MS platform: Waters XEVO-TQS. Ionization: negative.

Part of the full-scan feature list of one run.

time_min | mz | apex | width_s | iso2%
2.45 | 213.478 | 7.1e6 | 12 | -
2.45 | 168.331 | 6.3e6 | 14 | -
2.45 | 183.252 | 6.0e6 | 12 | -
2.45 | 183.188 | 5.9e6 | 24 | -
2.45 | 112.744 | 5.7e6 | 18 | -
2.45 | 183.316 | 5.7e6 | 16 | -
2.45 | 58.434 | 5.7e6 | 10 | -
2.48 | 169.484 | 1.8e7 | 14 | -
2.48 | 266.884 | 7.6e6 | 10 | -
2.48 | 266.948 | 6.9e6 | 12 | -
2.48 | 266.820 | 6.9e6 | 8 | -
2.48 | 183.381 | 6.7e6 | 14 | -
2.48 | 267.140 | 6.3e6 | 8 | -
2.48 | 267.204 | 6.3e6 | 10 | -
2.48 | 267.268 | 5.9e6 | 8 | -
2.48 | 267.012 | 5.9e6 | 12 | -
2.48 | 267.076 | 5.6e6 | 12 | -
2.48 | 266.627 | 5.2e6 | 10 | -
2.51 | 182.932 | 6.9e6 | 65 | -
2.51 | 266.691 | 5.5e6 | 8 | -
2.68 | 212.518 | 6.8e6 | 29 | -
2.72 | 59.203 | 1.4e7 | 14 | -
2.72 | 213.350 | 1.1e7 | 20 | -
2.72 | 59.267 | 1.0e7 | 12 | -
2.72 | 59.331 | 7.4e6 | 14 | -
2.72 | 154.947 | 5.1e6 | 18 | -
2.72 | 233.009 | 5.1e6 | 43 | -
2.75 | 58.755 | 1.7e7 | 14 | -
2.75 | 169.548 | 8.1e6 | 16 | -
2.75 | 182.676 | 7.1e6 | 18 | -
2.75 | 182.548 | 5.2e6 | 16 | -
2.79 | 169.420 | 2.4e7 | 12 | -
2.79 | 58.691 | 2.3e7 | 14 | -
2.79 | 58.947 | 2.2e7 | 14 | -
2.79 | 58.819 | 2.1e7 | 14 | -
2.79 | 58.627 | 2.0e7 | 14 | -
2.79 | 58.883 | 1.6e7 | 14 | -
2.79 | 169.484 | 1.4e7 | 12 | -
2.79 | 173.198 | 9.6e6 | 8 | -
2.79 | 173.262 | 7.0e6 | 31 | -
2.79 | 173.326 | 5.5e6 | 16 | -
2.82 | 58.563 | 1.4e7 | 16 | -
2.82 | 58.499 | 1.2e7 | 14 | -
2.82 | 58.434 | 5.8e6 | 14 | -
2.85 | 168.395 | 1.9e7 | 8 | -
3.09 | 58.627 | 1.5e7 | 12 | -
3.09 | 172.686 | 8.5e6 | 59 | -
3.13 | 58.819 | 2.0e7 | 14 | -
3.13 | 58.755 | 1.8e7 | 14 | -
3.13 | 58.691 | 1.8e7 | 12 | -
3.13 | 59.139 | 1.7e7 | 16 | -
3.13 | 169.548 | 1.1e7 | 12 | -
3.13 | 219.369 | 7.2e6 | 31 | -
3.16 | 169.292 | 6.8e7 | 12 | -
3.16 | 169.228 | 6.5e7 | 14 | -
3.16 | 169.356 | 5.6e7 | 12 | -
3.16 | 169.484 | 2.0e7 | 12 | -
3.16 | 59.203 | 1.7e7 | 14 | -
3.16 | 59.075 | 1.6e7 | 14 | -
3.16 | 58.563 | 1.3e7 | 14 | -
3.16 | 58.499 | 1.0e7 | 16 | -
3.16 | 173.070 | 7.8e6 | 12 | -
3.16 | 168.331 | 6.1e6 | 12 | -
3.19 | 169.036 | 8.2e7 | 12 | -
3.19 | 168.972 | 7.9e7 | 14 | -
3.19 | 168.908 | 7.8e7 | 53 | -
3.19 | 169.164 | 6.4e7 | 12 | -
3.19 | 169.100 | 6.4e7 | 12 | -
3.19 | 169.420 | 3.2e7 | 12 | -
3.19 | 58.947 | 2.3e7 | 14 | -
3.19 | 58.883 | 2.1e7 | 14 | -
3.19 | 59.011 | 1.8e7 | 14 | -
3.19 | 59.267 | 1.5e7 | 14 | -
3.19 | 59.331 | 1.1e7 | 14 | -
3.19 | 213.414 | 6.2e6 | 16 | -
3.23 | 213.094 | 1.3e7 | 45 | -
3.23 | 213.158 | 1.3e7 | 45 | -
3.23 | 213.222 | 1.2e7 | 43 | -
3.23 | 213.286 | 1.2e7 | 20 | -
3.23 | 213.478 | 6.9e6 | 14 | -
3.23 | 154.883 | 6.5e6 | 41 | -
3.23 | 119.020 | 5.4e6 | 10 | -
3.23 | 118.956 | 5.3e6 | 14 | -
3.43 | 212.710 | 1.6e7 | 12 | -
3.43 | 212.838 | 1.5e7 | 55 | -
3.43 | 212.646 | 1.3e7 | 47 | -
3.43 | 212.518 | 1.2e7 | 29 | -
3.43 | 212.454 | 7.3e6 | 43 | -
3.47 | 163.144 | 5.2e6 | 16 | -
3.50 | 58.755 | 2.2e7 | 12 | -
3.50 | 169.484 | 2.1e7 | 12 | -
3.50 | 58.627 | 2.0e7 | 12 | -
3.50 | 58.563 | 1.4e7 | 12 | -
3.50 | 212.902 | 1.4e7 | 65 | -
3.50 | 169.548 | 1.4e7 | 14 | -
3.50 | 58.499 | 1.0e7 | 14 | -
3.50 | 155.267 | 5.3e6 | 12 | -
3.53 | 58.883 | 2.2e7 | 12 | -
3.53 | 58.947 | 2.1e7 | 12 | -
3.53 | 59.075 | 2.1e7 | 12 | -
